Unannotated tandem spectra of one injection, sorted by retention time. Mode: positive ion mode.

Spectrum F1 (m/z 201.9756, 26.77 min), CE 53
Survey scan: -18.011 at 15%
(92.001, 100); (96.616, 88); (74.213, 85)
(60.693, 66)

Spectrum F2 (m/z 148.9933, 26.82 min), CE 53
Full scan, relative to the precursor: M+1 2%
(92.001, 100); (94.912, 99); (118.529, 93)
(61.147, 76); (56.319, 65)

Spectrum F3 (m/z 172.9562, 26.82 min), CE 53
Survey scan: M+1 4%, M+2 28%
(152.533, 100); (92.001, 95); (65.354, 93)
(104.277, 92); (86.634, 88); (86.369, 82)
(54.242, 79); (53.821, 78); (71.389, 78)
(53.354, 72)

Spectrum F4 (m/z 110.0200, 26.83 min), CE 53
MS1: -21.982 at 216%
(69.045, 100); (80.148, 37); (68.672, 34)

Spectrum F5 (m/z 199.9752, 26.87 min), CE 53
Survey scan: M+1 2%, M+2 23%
(92.004, 100); (117.307, 85); (138.075, 73)
(90.402, 66); (57.030, 62); (54.754, 59)
(55.441, 55); (51.267, 53)

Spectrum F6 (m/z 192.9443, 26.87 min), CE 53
(145.697, 100); (77.766, 89); (155.539, 88)
(103.468, 84); (57.080, 82); (59.981, 80)
(64.420, 77); (59.818, 72)

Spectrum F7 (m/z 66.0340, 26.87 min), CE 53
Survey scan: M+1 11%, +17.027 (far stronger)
(66.034, 100); (59.509, 3)

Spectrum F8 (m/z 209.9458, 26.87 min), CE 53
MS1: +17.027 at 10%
(58.608, 100); (111.125, 83); (76.672, 78)
(83.929, 76); (57.388, 70); (53.388, 66)

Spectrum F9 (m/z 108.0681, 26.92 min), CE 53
(74.767, 100); (80.547, 97); (74.762, 90)
(50.454, 79); (60.455, 76); (56.931, 76)

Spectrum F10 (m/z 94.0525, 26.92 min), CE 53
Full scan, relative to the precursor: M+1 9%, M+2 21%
(52.019, 100); (92.004, 96); (94.052, 87)
(88.010, 67)

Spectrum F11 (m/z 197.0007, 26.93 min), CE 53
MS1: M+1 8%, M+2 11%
(72.937, 100); (88.824, 48); (102.349, 47)
(79.478, 47); (155.974, 47); (176.645, 45)
(126.888, 43); (82.656, 43); (97.393, 43)
(108.753, 42); (67.839, 41); (64.814, 39)
(69.487, 39); (70.710, 38)

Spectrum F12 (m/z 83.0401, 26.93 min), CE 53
(75.031, 100); (78.812, 99)

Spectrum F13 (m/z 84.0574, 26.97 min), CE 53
(84.056, 100); (56.050, 77)

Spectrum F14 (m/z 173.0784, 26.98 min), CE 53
(173.079, 100); (92.004, 59); (147.651, 42)
(52.892, 39); (165.384, 35); (53.720, 30)

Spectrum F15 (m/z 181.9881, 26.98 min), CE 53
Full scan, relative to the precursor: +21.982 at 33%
(141.113, 100); (116.973, 32); (57.935, 21)
(55.072, 20)

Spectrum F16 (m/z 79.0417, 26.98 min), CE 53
(52.019, 100); (63.998, 11); (79.042, 10)
(69.070, 5); (62.041, 5); (69.348, 5)

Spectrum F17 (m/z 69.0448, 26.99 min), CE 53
(69.045, 100); (57.942, 3)

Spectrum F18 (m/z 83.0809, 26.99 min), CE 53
(62.286, 100); (79.454, 96)

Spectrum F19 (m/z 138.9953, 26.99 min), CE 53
(121.039, 100); (92.002, 86); (63.833, 65)
(53.776, 65); (69.889, 62); (59.510, 60)
(59.484, 57)

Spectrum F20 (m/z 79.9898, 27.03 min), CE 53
(80.050, 100)

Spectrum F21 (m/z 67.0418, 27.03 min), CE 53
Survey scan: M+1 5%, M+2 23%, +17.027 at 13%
(65.365, 100); (57.213, 80)

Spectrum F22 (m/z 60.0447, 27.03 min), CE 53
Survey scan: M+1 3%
(60.081, 100); (60.045, 8); (60.056, 1)

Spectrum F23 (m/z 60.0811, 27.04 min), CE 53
(60.081, 100); (60.045, 10); (60.056, 1)

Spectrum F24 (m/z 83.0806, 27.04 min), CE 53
(62.807, 100); (62.539, 89); (77.462, 84)
(70.950, 78); (64.170, 74); (55.164, 69)
(54.156, 68)

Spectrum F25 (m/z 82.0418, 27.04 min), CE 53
(55.038, 100); (55.001, 39); (54.034, 32)

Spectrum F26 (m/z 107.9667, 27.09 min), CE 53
(92.003, 100); (82.875, 97); (68.050, 97)

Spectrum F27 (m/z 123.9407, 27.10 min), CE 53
(81.026, 100); (65.893, 89)

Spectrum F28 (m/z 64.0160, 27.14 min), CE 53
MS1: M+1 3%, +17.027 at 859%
(64.019, 100); (56.276, 33)

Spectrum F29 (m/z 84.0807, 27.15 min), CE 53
(84.081, 100); (68.947, 22)

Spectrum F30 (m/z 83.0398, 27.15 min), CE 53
(74.096, 100); (56.050, 31); (55.165, 30)
(51.189, 25)

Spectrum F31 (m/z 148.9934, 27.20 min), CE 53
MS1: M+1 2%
(92.000, 100); (79.251, 86); (73.742, 83)
(68.475, 83); (93.259, 81); (88.814, 79)
(50.322, 75); (51.919, 69)

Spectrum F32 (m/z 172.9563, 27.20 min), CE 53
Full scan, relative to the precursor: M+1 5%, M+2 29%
(136.649, 100); (102.256, 90); (129.255, 85)
(95.769, 84); (53.748, 77); (87.902, 74)

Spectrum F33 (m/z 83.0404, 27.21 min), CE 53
(66.800, 100); (53.043, 94); (73.022, 85)
(63.732, 82)

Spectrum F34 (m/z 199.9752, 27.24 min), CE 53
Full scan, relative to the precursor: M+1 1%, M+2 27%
(92.003, 100); (92.417, 55); (114.088, 50)
(73.682, 49); (109.711, 46); (56.484, 45)
(59.674, 44); (170.244, 43); (86.718, 41)
(102.291, 40); (155.025, 40); (54.257, 39)
(58.331, 37)

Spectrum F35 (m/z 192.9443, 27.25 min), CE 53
(64.834, 100); (62.247, 91); (60.291, 75)

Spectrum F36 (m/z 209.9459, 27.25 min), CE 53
(202.105, 100); (196.926, 97); (59.095, 84)
(65.422, 81); (69.730, 75); (51.878, 72)

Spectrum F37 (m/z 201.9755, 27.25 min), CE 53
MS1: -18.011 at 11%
(154.881, 100); (195.111, 87); (140.159, 79)
(57.930, 73)

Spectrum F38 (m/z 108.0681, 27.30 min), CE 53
(105.880, 100); (67.029, 87)

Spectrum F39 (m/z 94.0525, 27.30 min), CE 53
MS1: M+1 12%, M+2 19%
(52.019, 100); (67.042, 53); (70.012, 39)

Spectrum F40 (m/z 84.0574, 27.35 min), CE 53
(84.056, 100); (77.087, 53)

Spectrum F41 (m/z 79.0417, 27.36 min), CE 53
(52.019, 100); (63.998, 13); (79.042, 12)
(58.123, 5); (69.553, 5); (57.126, 5)
(51.917, 4)

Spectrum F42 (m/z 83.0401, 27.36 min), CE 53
(60.369, 100); (57.613, 97); (55.473, 87)

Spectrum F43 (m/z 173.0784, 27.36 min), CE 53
(173.078, 100); (81.015, 66); (79.870, 55)
(103.618, 53); (102.809, 53); (61.148, 53)
(88.384, 53); (82.800, 51)

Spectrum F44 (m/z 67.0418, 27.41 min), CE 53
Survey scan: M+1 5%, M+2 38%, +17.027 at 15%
(62.074, 100); (56.661, 94)

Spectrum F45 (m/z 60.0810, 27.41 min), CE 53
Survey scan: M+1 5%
(60.081, 100); (60.045, 3); (60.056, 1)

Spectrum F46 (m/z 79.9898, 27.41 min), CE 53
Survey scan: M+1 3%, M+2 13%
(74.415, 100); (56.228, 84); (56.112, 82)
(61.464, 81)

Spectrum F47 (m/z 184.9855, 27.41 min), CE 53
(95.208, 100); (76.856, 99); (158.510, 98)
(58.512, 96); (126.416, 94); (119.288, 91)
(57.626, 88); (53.630, 73)

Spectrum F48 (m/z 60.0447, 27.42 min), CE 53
(60.081, 100); (60.045, 2)

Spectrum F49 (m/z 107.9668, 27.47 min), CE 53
(64.388, 100); (71.120, 100); (55.963, 89)

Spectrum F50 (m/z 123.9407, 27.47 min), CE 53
(83.060, 100); (101.860, 47); (80.036, 47)

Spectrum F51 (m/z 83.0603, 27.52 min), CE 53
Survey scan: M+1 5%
(54.898, 100)

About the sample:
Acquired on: Thermo Q Exactive Orbitrap
Study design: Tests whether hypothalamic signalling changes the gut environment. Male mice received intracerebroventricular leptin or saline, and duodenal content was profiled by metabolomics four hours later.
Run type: blank
Data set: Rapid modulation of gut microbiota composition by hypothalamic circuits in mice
